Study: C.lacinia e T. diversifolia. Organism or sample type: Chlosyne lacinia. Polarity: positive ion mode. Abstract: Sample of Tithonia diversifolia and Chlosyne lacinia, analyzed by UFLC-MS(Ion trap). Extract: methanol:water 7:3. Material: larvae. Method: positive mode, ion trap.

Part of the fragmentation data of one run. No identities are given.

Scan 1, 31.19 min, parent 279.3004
Ion m/z|I(rel)
261.242|0.058
260.117|0.026
242.897|0.018
219.158|1.000
209.085|0.074
205.164|0.057
204.871|0.014
201.125|0.453
167.054|0.049
164.991|0.016
149.103|0.365
135.179|0.075
125.148|0.030

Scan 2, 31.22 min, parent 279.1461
Ion m/z|I(rel)
260.147|0.020
242.866|0.011
219.100|1.000
215.148|0.080
205.164|0.144
201.184|0.120
191.148|0.059
167.086|0.016
149.135|0.330

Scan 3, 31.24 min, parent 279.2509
Ion m/z|I(rel)
233.114|0.012
219.176|1.000
215.211|0.035
205.126|0.166
204.843|0.237
201.054|0.028
149.114|0.406
134.022|0.024

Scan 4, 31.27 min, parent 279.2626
Ion m/z|I(rel)
243.273|0.067
219.137|1.000
205.151|0.199
204.853|0.080
201.055|0.072
194.116|0.035
190.966|0.087
173.223|0.142
163.117|0.030
149.129|0.140

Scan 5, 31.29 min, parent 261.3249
Ion m/z|I(rel)
243.258|0.172
243.073|0.690
237.022|0.051
233.148|0.076
225.179|0.027
218.117|0.124
217.179|0.068
215.121|1.000
203.180|0.043
201.140|0.211
199.213|0.134
197.211|0.216
178.864|0.021
173.211|0.177
145.086|0.071

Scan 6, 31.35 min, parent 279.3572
Ion m/z|I(rel)
219.266|0.148
219.085|1.000
206.929|0.020
205.196|0.124
201.141|0.189
193.960|0.011
177.116|0.013
173.143|0.081
149.103|0.416
147.023|0.017

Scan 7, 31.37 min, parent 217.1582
Ion m/z|I(rel)
175.009|1.000
81.183|0.628

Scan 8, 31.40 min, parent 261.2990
Ion m/z|I(rel)
243.301|0.225
243.192|1.000
237.961|0.139
225.163|0.346
219.270|0.033
218.179|0.073
217.117|0.101
215.115|0.602
213.242|0.092
202.054|0.076
201.166|0.477
197.148|0.103
175.179|0.067
173.224|0.181
163.210|0.032
119.117|0.185

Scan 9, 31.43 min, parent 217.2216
Ion m/z|I(rel)
193.054|0.306
177.023|0.119
175.076|1.000
156.992|0.359
81.079|0.136

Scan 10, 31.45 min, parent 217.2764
Ion m/z|I(rel)
198.335|0.525
175.868|1.000

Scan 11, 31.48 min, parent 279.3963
Ion m/z|I(rel)
261.273|0.040
259.218|0.044
243.992|0.016
243.055|0.014
219.128|1.000
205.176|0.111
201.210|0.063
162.992|0.024
149.055|0.137

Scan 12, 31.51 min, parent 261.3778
Ion m/z|I(rel)
243.195|0.807
242.985|0.851
242.210|0.089
215.192|0.884
201.179|0.236
199.211|0.167
197.189|0.575
187.242|1.000
182.961|0.329
173.193|0.146
165.211|0.498
149.023|0.476
137.117|0.050
